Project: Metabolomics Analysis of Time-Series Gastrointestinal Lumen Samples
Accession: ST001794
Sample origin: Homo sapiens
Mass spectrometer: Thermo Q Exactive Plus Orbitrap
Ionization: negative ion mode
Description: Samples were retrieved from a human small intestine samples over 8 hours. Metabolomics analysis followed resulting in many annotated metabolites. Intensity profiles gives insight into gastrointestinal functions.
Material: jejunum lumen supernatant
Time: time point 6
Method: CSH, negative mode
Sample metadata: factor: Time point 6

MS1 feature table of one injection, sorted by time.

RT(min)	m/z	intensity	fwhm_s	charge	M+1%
1.00	234.8704	9.7e4	5	-	-
1.00	137.0257	2.2e5	1	-	-
1.00	135.0340	1.8e5	2	-	-
1.01	201.9479	2.3e5	16	-	-
1.01	335.0392	8.9e4	5	-	-
1.02	214.0647	1.3e5	3	-	-
1.02	307.1934	2.7e5	6	-	-
1.02	139.0053	2.4e5	7	-	-
1.03	144.9729	2.4e5	14	-	-
1.04	483.2705	2.6e5	3	-	-
1.04	456.3341	2.3e5	3	-	-
1.04	116.9268	2.1e5	54	-	-
1.04	171.1375	1.3e5	5	-	-
1.04	418.9112	1.2e5	3	-	-
1.04	538.3123	1.0e5	3	-	-
1.04	174.9604	7.3e4	15	-	-
1.04	480.3786	2.0e5	5	-	-
1.04	297.2421	1.5e5	13	-	-
1.04	213.0184	1.3e5	5	-	-
1.04	146.0231	1.0e5	4	-	-
1.04	215.0804	9.2e4	3	-	-
1.05	137.0258	2.5e5	4	-	-
1.05	337.2039	1.5e5	4	-	-
1.06	238.8690	1.2e5	2	-	-
1.06	213.1318	1.1e5	5	-	-
1.06	233.1534	1.1e5	4	-	-
1.07	737.3943	2.8e5	4	1	46
1.07	549.2814	2.3e5	5	-	-
1.07	602.3442	2.2e5	4	-	-
1.07	713.3503	1.4e5	3	-	-
1.07	268.8999	1.1e5	3	-	-
1.07	121.0278	8.6e4	3	-	-
1.07	238.9102	7.8e4	6	-	-
1.07	135.0342	2.1e5	5	-	-
1.07	309.1824	1.2e5	4	-	-
1.08	573.3259	2.3e5	4	1	41
1.08	220.0188	1.4e5	7	-	-
1.08	226.0895	8.5e4	12	-	-
1.08	215.0806	8.0e4	2	-	-
1.09	579.3476	1.8e5	3	-	-
1.09	218.0049	1.1e5	3	-	-
1.09	434.9304	9.2e4	10	-	-
1.09	290.9025	8.7e4	2	-	-
1.09	211.0657	7.1e4	9	-	-
1.10	314.9263	3.1e5	52	-	-
1.10	332.2695	9.3e4	3	-	-
1.12	246.9798	1.3e5	6	-	-
1.13	540.3283	2.7e5	4	1	17
1.13	299.0048	1.3e5	4	-	-
1.13	434.8593	9.5e4	6	-	-
1.14	509.2864	1.0e5	4	-	-
1.15	140.9993	6.4e5	4	-	-
1.15	250.1437	2.9e5	3	-	-
1.15	281.2475	1.2e5	3	-	-
1.15	445.2193	1.2e5	3	-	-
1.15	140.9814	1.2e5	2	-	-
1.15	393.2828	9.4e4	5	-	-
1.15	300.9110	8.2e4	5	-	-
1.16	202.9442	5.6e5	44	-	-
1.16	415.2240	1.2e5	3	-	-
1.16	464.2760	6.4e5	3	1	25
1.16	141.9808	1.4e5	5	-	-
1.17	564.3288	3.2e5	4	1	30
1.17	135.0342	2.3e5	12	-	-
1.17	381.2301	1.3e5	4	-	-
1.17	238.9103	1.1e5	4	-	-
1.17	290.9027	9.6e4	3	-	-
1.17	370.2424	9.5e4	9	-	-
1.17	215.0807	8.9e4	3	-	-
1.17	660.3477	8.1e4	3	-	-
1.18	233.9227	2.2e5	41	-	-
1.18	211.2259	2.0e5	4	-	-
1.18	558.2789	1.0e5	2	-	-
1.19	286.9106	5.9e5	53	-	-
1.19	137.0257	3.7e5	7	-	-
1.19	178.9435	1.4e5	9	-	-
1.19	236.9701	9.5e4	3	-	-
1.20	139.0053	2.7e5	7	-	-
1.20	136.9350	9.3e4	2	-	-
1.20	159.9739	9.2e4	3	-	-
1.21	288.9075	3.1e5	53	-	-
1.21	212.0511	2.1e5	10	-	-
1.21	213.1353	1.4e5	18	-	-
1.21	220.9550	9.4e4	6	-	-
1.22	212.0474	1.3e5	3	-	-
1.22	212.1024	1.2e5	4	-	-
1.22	137.0258	2.7e5	2	-	-
1.23	297.9964	9.0e4	14	-	-
1.24	285.1848	1.8e5	4	-	-
1.24	434.9298	8.8e4	4	-	-
1.24	604.3599	1.1e5	3	-	-
1.24	136.9351	9.6e4	3	-	-
1.26	497.2866	5.4e5	4	1	34
1.26	137.0258	3.0e5	4	-	-
1.26	368.2452	2.0e5	12	-	-
1.26	212.0547	3.5e5	27	-	-
1.26	212.9264	2.8e5	2	-	-
1.26	211.2257	2.4e5	3	-	-
1.26	473.2805	2.1e5	4	1	40
1.26	469.2635	1.5e5	3	-	-
1.26	287.9101	1.2e5	3	-	-
1.26	237.8699	1.1e5	11	-	-
1.26	299.2002	1.0e5	5	-	-
1.26	215.0808	8.3e4	3	-	-
1.27	546.2792	3.0e5	4	1	33
1.27	321.2091	2.3e5	4	-	-
1.27	628.2820	1.3e5	2	-	-
1.27	566.3441	1.0e5	4	-	-
1.28	363.2194	9.0e4	3	-	-
1.28	174.9604	8.7e4	4	-	-
1.29	351.2197	2.6e5	5	-	-
1.30	220.9550	1.1e5	3	-	-
1.30	141.0183	7.8e4	5	-	-
1.31	352.9276	1.1e5	3	-	-
1.31	212.0513	2.2e5	5	-	-
1.31	299.0048	1.1e5	5	-	-
1.31	164.0450	9.0e4	3	-	-
1.31	293.8900	8.8e4	4	-	-
1.31	412.8942	8.7e4	2	-	-
1.32	137.0258	2.7e5	4	-	-
1.32	135.0342	1.8e5	2	-	-
1.32	118.9678	1.2e5	3	-	-
1.33	116.9707	2.0e5	12	-	-
1.33	418.9114	1.0e5	4	-	-
1.33	276.9416	1.0e5	7	-	-
1.33	393.2828	7.1e4	10	-	-
1.33	336.8973	9.2e4	3	-	-
1.34	201.0240	1.3e5	10	-	-
1.34	172.9521	7.7e4	17	-	-
1.35	414.8857	1.5e5	3	-	-
1.36	599.3183	5.4e5	5	-	-
1.36	226.0895	9.4e4	8	-	-
1.36	319.2261	1.5e5	4	-	-
1.36	434.9298	1.1e5	3	-	-
1.37	178.9435	9.9e4	2	-	-
1.38	381.2029	5.4e5	2	1	20
1.38	212.9259	3.8e5	4	-	-
1.38	211.2261	2.8e5	5	-	-
1.38	600.3215	1.9e5	3	-	-
1.38	213.0174	1.4e5	2	-	-
1.38	121.0278	9.6e4	5	-	-
1.38	283.1093	9.6e4	2	-	-
1.39	212.0923	3.7e5	27	-	-
1.39	473.1647	3.2e5	3	-	-
1.39	551.2970	2.4e5	3	-	-
1.39	135.0341	2.0e5	4	-	-
1.39	313.2160	1.6e5	3	-	-
1.39	475.1805	8.9e4	3	-	-
1.39	137.0257	3.2e5	3	-	-
1.39	139.0053	3.1e5	4	-	-
1.39	575.3411	1.8e5	3	-	-
1.39	491.2372	1.7e5	2	-	-
1.40	205.1583	4.7e5	6	-	-
1.40	556.3239	2.8e5	4	1	23
1.40	181.0702	2.4e5	5	-	-
1.40	332.2690	1.6e5	4	-	-
1.40	199.1686	1.5e5	3	-	-
1.40	344.2790	1.5e5	3	-	-
1.40	631.4738	1.3e5	2	-	-
1.40	399.1991	1.1e5	2	-	-
1.41	293.1746	4.1e5	5	1	14
1.41	530.2995	3.8e5	4	-	-
1.41	148.1114	1.6e5	4	-	-
1.41	212.0460	1.5e5	4	-	-
1.41	532.2968	1.3e5	3	-	-
1.41	391.2721	7.1e4	3	-	-
1.41	1049.6746	4.5e5	3	1	47
1.41	166.0313	2.1e5	10	-	-
1.41	554.5834	1.6e5	4	-	-
1.41	138.8369	1.1e5	3	-	-
1.41	138.8398	6.2e4	3	-	-
1.42	636.3471	6.2e5	4	1	38
1.42	537.3286	4.0e5	3	1	36
1.42	138.5858	4.0e5	4	-	-
1.42	622.3315	2.9e5	4	-	-
1.42	212.0991	2.4e5	7	-	-
1.42	187.0959	2.1e5	3	-	-
1.42	138.5892	1.9e5	4	-	-
1.42	171.1011	1.9e5	4	-	-
1.42	304.2101	1.6e5	4	-	-
1.42	739.4099	1.2e5	3	-	-
1.42	298.1287	7.4e4	4	-	-
1.42	157.0853	7.3e4	19	-	-
1.43	358.1498	2.2e5	5	-	-
1.43	531.3034	1.1e5	2	-	-
1.43	197.0471	1.1e5	5	-	-
1.44	580.3596	4.1e5	3	1	34
1.44	135.0340	2.1e5	4	-	-
1.45	137.0258	4.0e5	4	-	-
1.45	215.0807	1.3e5	4	-	-
1.45	237.8699	6.2e4	5	-	-
1.46	345.2030	3.0e5	4	-	-
1.46	421.2017	2.6e5	3	-	-
1.46	609.4895	2.3e5	3	1	30
1.46	395.2452	2.1e5	5	-	-
1.46	462.2663	1.7e5	3	-	-
1.46	150.0544	1.6e5	4	-	-
1.47	377.1948	4.2e5	3	-	-
1.47	577.4216	2.2e5	3	-	-
1.47	141.0185	8.5e4	7	-	-
